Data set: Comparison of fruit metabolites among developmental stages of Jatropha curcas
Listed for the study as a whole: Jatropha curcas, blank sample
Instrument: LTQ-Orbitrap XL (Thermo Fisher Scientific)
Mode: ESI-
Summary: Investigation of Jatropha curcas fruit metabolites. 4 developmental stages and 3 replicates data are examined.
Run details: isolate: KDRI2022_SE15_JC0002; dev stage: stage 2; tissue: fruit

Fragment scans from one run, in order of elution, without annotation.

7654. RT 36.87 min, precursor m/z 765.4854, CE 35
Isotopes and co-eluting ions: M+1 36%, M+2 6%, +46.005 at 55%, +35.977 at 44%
[721.3563, 100]

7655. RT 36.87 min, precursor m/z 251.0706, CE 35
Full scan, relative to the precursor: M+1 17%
[223.1068, 100];[222.1050, 67];[208.0916, 70];[207.1608, 76];[206.2628, 15]

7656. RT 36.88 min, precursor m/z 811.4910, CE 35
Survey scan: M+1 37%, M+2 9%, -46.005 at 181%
[791.7968, 25];[791.1882, 12];[767.0850, 23];[753.9702, 15];[711.3408, 19];[560.4318, 19];[522.0334, 20];[472.4119, 100];[462.0959, 13];[263.0009, 12]

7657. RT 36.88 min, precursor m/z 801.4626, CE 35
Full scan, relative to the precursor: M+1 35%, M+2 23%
[765.0314, 17];[721.3588, 100]

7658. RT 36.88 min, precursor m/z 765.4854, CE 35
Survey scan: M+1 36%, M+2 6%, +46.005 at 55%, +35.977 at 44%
[722.3557, 27];[721.3580, 100]

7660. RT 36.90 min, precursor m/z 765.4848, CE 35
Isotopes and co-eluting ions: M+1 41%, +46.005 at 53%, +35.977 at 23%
[721.3289, 100]

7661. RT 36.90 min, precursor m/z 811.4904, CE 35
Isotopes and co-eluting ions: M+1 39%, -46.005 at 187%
[797.2637, 47];[791.2496, 65];[775.0997, 43];[581.3080, 47];[523.5551, 100];[405.0920, 47]

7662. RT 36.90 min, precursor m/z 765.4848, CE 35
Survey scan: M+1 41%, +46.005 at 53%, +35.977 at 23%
[722.3920, 89];[721.3637, 100]

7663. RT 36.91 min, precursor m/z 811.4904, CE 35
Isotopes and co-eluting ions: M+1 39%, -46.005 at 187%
[794.1296, 30];[619.1011, 24];[593.3862, 100]

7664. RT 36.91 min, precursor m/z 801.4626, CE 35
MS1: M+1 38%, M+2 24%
[765.1104, 18];[764.4401, 3];[721.3480, 100]

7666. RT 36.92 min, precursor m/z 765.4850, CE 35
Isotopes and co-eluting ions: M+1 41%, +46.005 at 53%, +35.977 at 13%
[721.3528, 100]

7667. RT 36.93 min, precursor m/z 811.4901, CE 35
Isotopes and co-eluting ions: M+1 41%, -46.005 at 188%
[499.7988, 44];[497.5104, 100];[398.3632, 37];[387.0671, 33]

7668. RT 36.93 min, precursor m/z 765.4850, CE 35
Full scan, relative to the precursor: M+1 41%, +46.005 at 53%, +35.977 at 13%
[722.3618, 100];[721.4736, 81]

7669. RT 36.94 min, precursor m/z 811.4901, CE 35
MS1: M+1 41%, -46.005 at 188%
[766.1609, 100];[593.2910, 68];[431.1103, 41]

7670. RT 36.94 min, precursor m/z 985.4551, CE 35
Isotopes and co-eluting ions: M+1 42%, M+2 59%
[765.1278, 100];[721.1778, 57]

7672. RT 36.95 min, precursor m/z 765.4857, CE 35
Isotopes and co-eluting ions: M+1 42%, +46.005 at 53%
[721.3678, 100]

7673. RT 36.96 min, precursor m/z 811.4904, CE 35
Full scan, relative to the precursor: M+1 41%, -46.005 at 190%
[791.9500, 74];[662.0978, 100];[628.8940, 66];[590.7364, 62]

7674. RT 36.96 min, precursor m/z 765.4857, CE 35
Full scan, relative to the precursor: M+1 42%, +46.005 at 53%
[722.3224, 100];[721.4185, 63]

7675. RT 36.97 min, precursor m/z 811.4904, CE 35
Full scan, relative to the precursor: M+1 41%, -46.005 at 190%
[668.1312, 40];[593.3721, 61];[368.0472, 54];[352.8328, 100]

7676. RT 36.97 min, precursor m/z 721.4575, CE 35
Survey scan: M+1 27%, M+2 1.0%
[703.3210, 65];[582.3928, 25];[568.3588, 81];[565.3706, 17];[551.3043, 50];[526.2982, 67];[512.3445, 100];[509.3553, 22];[495.3164, 59];[438.2834, 31]

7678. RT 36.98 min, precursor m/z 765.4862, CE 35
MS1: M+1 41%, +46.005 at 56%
[721.3618, 100]

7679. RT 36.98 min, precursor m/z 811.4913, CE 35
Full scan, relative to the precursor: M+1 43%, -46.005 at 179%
[790.6902, 96];[754.1097, 55];[735.5519, 100]

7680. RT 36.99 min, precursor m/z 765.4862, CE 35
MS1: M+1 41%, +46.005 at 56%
[722.3492, 50];[721.4160, 100]

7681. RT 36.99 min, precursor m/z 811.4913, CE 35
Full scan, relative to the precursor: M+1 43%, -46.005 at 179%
[767.7564, 36];[752.9997, 100];[692.8079, 33];[593.1277, 57]

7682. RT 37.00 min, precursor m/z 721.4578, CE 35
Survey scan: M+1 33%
[703.3207, 57];[582.3907, 24];[568.4041, 70];[565.3841, 18];[551.3574, 43];[526.2969, 62];[512.2795, 100];[509.3815, 25];[495.3310, 55];[438.3014, 28]

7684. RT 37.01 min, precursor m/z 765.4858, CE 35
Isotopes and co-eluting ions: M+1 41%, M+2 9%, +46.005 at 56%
[721.3349, 100]

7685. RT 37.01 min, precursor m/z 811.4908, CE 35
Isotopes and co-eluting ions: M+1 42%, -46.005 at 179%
[582.5974, 100];[311.3470, 92]

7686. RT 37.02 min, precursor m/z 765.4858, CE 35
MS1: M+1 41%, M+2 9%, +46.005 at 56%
[723.2922, 3];[722.3256, 67];[721.6088, 100]

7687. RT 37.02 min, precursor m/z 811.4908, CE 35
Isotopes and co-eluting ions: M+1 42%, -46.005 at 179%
[792.3862, 100]

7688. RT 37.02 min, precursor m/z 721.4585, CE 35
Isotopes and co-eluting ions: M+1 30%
[703.3384, 56];[582.4149, 25];[568.4044, 77];[551.2806, 48];[526.4474, 57];[512.2849, 100];[509.3257, 24];[495.3142, 54];[438.2953, 27];[356.2493, 17]

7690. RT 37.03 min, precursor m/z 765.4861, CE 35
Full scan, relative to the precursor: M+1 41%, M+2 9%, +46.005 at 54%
[721.3371, 100]

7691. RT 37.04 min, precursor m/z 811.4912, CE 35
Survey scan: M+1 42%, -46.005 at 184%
[495.4562, 55];[367.5955, 100]

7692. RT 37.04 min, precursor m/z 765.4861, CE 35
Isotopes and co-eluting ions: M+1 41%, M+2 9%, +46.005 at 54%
[722.3458, 100];[721.5046, 83]

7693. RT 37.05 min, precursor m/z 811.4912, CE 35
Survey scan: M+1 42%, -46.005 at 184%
[790.4748, 100]

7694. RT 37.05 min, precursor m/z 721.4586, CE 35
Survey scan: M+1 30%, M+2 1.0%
[703.3503, 59];[582.3050, 24];[568.3238, 80];[551.4659, 30];[526.3165, 59];[512.3117, 100];[509.3185, 21];[495.2981, 54];[438.3212, 28];[356.3039, 15]

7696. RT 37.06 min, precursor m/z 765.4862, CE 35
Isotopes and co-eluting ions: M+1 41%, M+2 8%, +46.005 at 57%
[721.3290, 100]

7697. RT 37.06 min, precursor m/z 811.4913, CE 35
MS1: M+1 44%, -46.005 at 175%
[801.9552, 100]

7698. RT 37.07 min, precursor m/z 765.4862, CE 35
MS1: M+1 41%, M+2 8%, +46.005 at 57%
[722.3851, 94];[721.4008, 100]

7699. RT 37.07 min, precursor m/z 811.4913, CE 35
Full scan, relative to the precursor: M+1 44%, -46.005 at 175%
[753.6142, 100];[592.8554, 31]

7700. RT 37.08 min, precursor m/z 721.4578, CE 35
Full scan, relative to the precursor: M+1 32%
[703.2941, 61];[582.4223, 25];[568.4111, 80];[551.2585, 47];[526.3008, 61];[512.3137, 100];[509.2693, 30];[495.2987, 61];[438.3006, 30];[356.2864, 17]

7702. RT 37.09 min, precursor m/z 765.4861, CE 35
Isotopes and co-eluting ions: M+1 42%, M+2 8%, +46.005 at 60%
[721.3389, 100]

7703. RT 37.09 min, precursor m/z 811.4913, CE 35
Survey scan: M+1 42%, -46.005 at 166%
[791.1874, 100];[768.5820, 24];[590.3539, 14]

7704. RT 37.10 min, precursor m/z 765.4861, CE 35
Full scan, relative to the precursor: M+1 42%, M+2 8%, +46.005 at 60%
[722.3961, 100];[721.5634, 100]

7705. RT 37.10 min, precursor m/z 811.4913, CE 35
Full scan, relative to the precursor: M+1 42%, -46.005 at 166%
[734.0371, 78];[593.6170, 40];[561.5018, 100];[547.9930, 70];[478.4966, 65]

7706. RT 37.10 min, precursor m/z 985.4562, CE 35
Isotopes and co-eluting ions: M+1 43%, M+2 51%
[953.0165, 45];[721.4324, 100];[653.3397, 29];[523.1913, 20]

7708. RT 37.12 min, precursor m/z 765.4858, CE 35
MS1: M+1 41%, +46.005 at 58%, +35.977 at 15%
[721.3771, 100]

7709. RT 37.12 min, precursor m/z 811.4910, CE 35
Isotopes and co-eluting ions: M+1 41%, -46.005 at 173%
[793.2884, 70];[791.3180, 100];[714.8428, 40]

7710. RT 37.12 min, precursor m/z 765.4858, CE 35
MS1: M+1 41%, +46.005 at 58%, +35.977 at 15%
[722.3318, 100];[721.4928, 80]

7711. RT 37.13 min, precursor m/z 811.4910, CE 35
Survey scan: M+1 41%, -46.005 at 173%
[794.1178, 40];[774.6671, 31];[754.6220, 20];[746.5029, 31];[669.5271, 100];[592.9797, 55];[456.1304, 40];[422.7092, 31];[345.3990, 52]

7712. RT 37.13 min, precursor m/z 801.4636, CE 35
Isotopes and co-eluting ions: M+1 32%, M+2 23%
[765.0714, 16];[721.3558, 100]

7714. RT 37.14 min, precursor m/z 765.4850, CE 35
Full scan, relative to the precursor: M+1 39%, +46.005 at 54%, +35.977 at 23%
[721.3244, 100]

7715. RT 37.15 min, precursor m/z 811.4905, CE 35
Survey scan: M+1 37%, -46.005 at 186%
[793.4485, 96];[767.1873, 35];[753.5353, 100];[723.3556, 54];[685.7557, 38];[661.1353, 37];[654.4183, 46];[546.7461, 52]

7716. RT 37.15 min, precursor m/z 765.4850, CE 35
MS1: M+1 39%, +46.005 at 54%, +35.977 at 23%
[722.3628, 22];[721.4038, 100]

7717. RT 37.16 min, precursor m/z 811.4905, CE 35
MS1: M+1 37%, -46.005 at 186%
[790.3723, 27];[723.8392, 37];[675.7361, 10];[593.1810, 100];[592.2145, 23];[590.1455, 22];[535.4010, 32];[506.2744, 28];[346.2232, 13]

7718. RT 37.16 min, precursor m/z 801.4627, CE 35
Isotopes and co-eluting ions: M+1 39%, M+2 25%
[765.1644, 16];[721.3168, 100]

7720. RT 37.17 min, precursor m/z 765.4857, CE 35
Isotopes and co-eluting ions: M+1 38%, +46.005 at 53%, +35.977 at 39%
[721.3330, 100]

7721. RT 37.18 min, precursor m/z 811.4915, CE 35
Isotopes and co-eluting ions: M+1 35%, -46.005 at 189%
[791.7141, 58];[789.2696, 94];[769.2551, 40];[754.1245, 93];[677.0627, 100];[641.4293, 43];[371.3771, 40];[317.9966, 40]

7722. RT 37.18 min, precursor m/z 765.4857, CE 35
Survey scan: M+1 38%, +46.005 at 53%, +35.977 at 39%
[722.4459, 46];[721.3078, 100]

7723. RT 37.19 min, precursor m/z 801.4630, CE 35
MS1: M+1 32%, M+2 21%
[765.1177, 16];[764.3450, 3];[721.3181, 100]

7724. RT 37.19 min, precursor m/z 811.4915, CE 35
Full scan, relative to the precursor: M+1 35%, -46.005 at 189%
[776.4229, 46];[755.0936, 26];[753.4357, 71];[725.0912, 21];[692.3018, 17];[631.6788, 23];[593.4464, 100];[591.9655, 14];[561.0353, 21];[475.3354, 19]

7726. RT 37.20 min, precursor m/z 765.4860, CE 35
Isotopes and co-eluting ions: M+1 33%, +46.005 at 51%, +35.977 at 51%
[721.3824, 100]

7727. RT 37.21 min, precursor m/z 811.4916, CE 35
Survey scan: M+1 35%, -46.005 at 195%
[796.0582, 100];[767.2672, 83];[754.1885, 71];[734.8896, 50];[723.3885, 49];[472.1033, 95];[468.7875, 46];[439.2858, 50]

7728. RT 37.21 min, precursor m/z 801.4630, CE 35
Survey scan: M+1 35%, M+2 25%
[765.1291, 14];[764.4905, 4];[721.3206, 100]

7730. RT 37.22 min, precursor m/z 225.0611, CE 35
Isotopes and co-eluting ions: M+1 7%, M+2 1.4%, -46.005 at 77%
[207.0588, 5];[179.0725, 100]

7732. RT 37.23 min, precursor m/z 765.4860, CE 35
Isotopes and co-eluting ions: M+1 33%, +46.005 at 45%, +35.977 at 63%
[721.3473, 100]

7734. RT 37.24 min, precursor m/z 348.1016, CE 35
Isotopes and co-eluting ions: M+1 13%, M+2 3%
[304.1331, 80];[207.0365, 100]

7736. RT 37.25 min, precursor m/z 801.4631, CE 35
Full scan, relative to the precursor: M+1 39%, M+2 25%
[765.0912, 13];[764.4293, 3];[721.3285, 100]

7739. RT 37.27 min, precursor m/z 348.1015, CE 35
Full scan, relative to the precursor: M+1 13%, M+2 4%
[304.0227, 82];[207.0114, 100]

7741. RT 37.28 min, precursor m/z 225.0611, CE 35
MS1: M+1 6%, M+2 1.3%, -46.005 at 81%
[178.9711, 100]

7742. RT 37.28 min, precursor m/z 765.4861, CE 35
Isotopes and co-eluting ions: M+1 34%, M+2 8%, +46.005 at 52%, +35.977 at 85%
[721.3383, 100]

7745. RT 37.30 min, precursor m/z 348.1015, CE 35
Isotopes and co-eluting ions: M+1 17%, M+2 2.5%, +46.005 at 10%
[304.0224, 85];[207.0534, 100]

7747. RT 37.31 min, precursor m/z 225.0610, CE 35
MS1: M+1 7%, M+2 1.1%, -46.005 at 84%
[207.1287, 5];[179.0804, 100]

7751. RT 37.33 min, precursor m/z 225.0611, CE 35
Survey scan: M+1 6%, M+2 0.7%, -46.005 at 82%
[207.1241, 4];[179.0751, 100]

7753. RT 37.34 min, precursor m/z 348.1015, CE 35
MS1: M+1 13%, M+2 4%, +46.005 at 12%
[304.0170, 79];[207.0866, 100]

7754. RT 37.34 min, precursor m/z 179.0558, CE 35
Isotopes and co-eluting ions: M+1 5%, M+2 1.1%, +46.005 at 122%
[161.0639, 100];[158.9055, 7];[143.1067, 20];[141.0415, 4];[130.8239, 8];[118.9088, 10];[117.0873, 7];[101.1138, 5];[88.9427, 20];[87.0948, 5]

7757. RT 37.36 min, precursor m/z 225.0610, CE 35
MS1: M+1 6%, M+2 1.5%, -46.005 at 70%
[207.1582, 3];[179.0205, 100]

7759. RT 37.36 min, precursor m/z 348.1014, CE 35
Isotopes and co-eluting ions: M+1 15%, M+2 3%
[304.0582, 77];[207.0979, 100]

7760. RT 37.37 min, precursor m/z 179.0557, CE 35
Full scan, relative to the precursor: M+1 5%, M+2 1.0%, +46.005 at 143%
[161.0431, 100];[158.9858, 5];[143.0516, 18];[130.9820, 5];[118.9357, 14];[117.0359, 6];[113.0836, 5];[106.8456, 4];[89.0363, 18];[87.0420, 7]

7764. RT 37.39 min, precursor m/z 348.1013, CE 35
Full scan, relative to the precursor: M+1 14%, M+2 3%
[304.0533, 82];[207.0105, 100]

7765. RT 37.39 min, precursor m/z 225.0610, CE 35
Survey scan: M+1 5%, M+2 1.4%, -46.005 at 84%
[207.1458, 5];[179.0396, 100]

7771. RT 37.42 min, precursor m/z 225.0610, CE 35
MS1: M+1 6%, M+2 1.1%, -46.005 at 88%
[179.1097, 100]

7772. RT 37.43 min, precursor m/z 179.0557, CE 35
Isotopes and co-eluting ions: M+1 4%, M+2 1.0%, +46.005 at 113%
[161.0770, 100];[159.0721, 11];[148.9439, 4];[143.0373, 19];[130.9939, 4];[118.9322, 11];[117.0690, 4];[101.0342, 5];[88.9291, 21];[87.0595, 8]

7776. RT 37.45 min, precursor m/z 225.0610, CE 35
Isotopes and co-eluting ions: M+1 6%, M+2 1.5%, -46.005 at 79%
[207.0646, 3];[179.0505, 100]

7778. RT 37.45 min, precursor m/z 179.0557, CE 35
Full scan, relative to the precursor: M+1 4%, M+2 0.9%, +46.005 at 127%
[161.1004, 100];[159.0386, 5];[143.0050, 25];[141.0937, 5];[131.0258, 4];[118.9589, 11];[117.0250, 8];[113.0916, 3];[106.9046, 4];[87.0748, 6]

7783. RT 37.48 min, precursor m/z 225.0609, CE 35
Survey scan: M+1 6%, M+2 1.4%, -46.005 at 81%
[207.1598, 7];[178.9970, 100]

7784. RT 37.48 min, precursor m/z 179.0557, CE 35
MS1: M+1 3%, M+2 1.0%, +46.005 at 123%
[161.0139, 100];[159.0690, 6];[143.1029, 20];[131.0861, 6];[119.0458, 15];[117.0415, 8];[113.0955, 8];[101.0750, 3];[89.0479, 21];[86.9275, 6]

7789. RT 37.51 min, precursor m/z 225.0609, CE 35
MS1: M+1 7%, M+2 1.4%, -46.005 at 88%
[178.9881, 100]

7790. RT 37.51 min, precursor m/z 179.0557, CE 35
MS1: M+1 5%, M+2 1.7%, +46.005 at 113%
[161.1121, 100];[159.0015, 10];[143.0691, 22];[130.8898, 4];[119.0839, 10];[117.0427, 5];[113.1429, 5];[99.0436, 4];[89.0431, 15];[87.0746, 8]

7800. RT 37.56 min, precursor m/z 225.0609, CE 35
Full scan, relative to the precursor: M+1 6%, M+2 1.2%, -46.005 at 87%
[179.0265, 100]

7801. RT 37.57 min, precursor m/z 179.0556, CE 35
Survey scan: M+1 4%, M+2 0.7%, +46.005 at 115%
[160.9981, 100];[159.0602, 5];[143.0626, 23];[131.1037, 6];[118.9596, 14];[117.0820, 6];[113.0398, 5];[89.0366, 18];[87.0635, 7]

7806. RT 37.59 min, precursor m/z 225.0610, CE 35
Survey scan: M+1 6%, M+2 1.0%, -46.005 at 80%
[207.1175, 3];[179.0611, 100]

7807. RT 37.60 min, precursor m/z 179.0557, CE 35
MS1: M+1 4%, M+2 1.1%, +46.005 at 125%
[160.9956, 100];[159.2056, 7];[143.0305, 18];[141.0469, 9];[131.0737, 5];[118.8814, 13];[117.1009, 10];[113.0948, 7];[89.0368, 24];[87.1129, 7]

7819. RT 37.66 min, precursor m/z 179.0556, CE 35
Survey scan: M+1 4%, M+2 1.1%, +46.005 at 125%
[161.0078, 100];[159.0118, 10];[143.0284, 20];[130.9917, 6];[125.1418, 5];[119.0333, 11];[116.9648, 5];[113.1461, 8];[89.0335, 23];[86.9690, 6]

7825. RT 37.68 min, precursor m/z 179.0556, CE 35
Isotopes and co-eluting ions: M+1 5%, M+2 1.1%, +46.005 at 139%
[161.0817, 100];[159.1198, 9];[149.0742, 4];[143.0778, 25];[141.0104, 5];[130.9716, 6];[119.0444, 15];[117.1030, 11];[88.9881, 16];[87.1118, 5]

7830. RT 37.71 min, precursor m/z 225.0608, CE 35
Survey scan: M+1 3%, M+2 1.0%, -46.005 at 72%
[179.0863, 100]

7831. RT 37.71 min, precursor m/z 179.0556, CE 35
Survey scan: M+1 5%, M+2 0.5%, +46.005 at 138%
[160.9869, 100];[159.0878, 4];[143.0692, 24];[131.0597, 9];[119.0296, 8];[117.0543, 13];[113.0130, 6];[101.0281, 6];[89.0514, 23];[87.0485, 8]

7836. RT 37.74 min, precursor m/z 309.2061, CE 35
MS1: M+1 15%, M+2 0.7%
[291.1884, 100];[273.1559, 14];[247.2266, 4];[229.2491, 4];[201.1320, 25];[197.2225, 4];[185.2004, 4];[171.1827, 54]

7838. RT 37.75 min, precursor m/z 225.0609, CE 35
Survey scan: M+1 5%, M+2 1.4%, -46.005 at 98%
[207.0395, 4];[179.0817, 100]

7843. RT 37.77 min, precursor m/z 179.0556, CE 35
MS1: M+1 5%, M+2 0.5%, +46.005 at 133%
[161.0312, 100];[159.1297, 8];[142.9692, 19];[131.0867, 7];[118.9844, 10];[116.9329, 5];[101.1076, 5];[88.9743, 18];[87.0595, 8]

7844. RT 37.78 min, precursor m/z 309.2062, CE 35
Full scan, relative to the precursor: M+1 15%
[291.2259, 100];[273.1892, 15];[213.1286, 3];[201.1052, 23];[185.1897, 5];[171.1077, 51];[137.1828, 4]
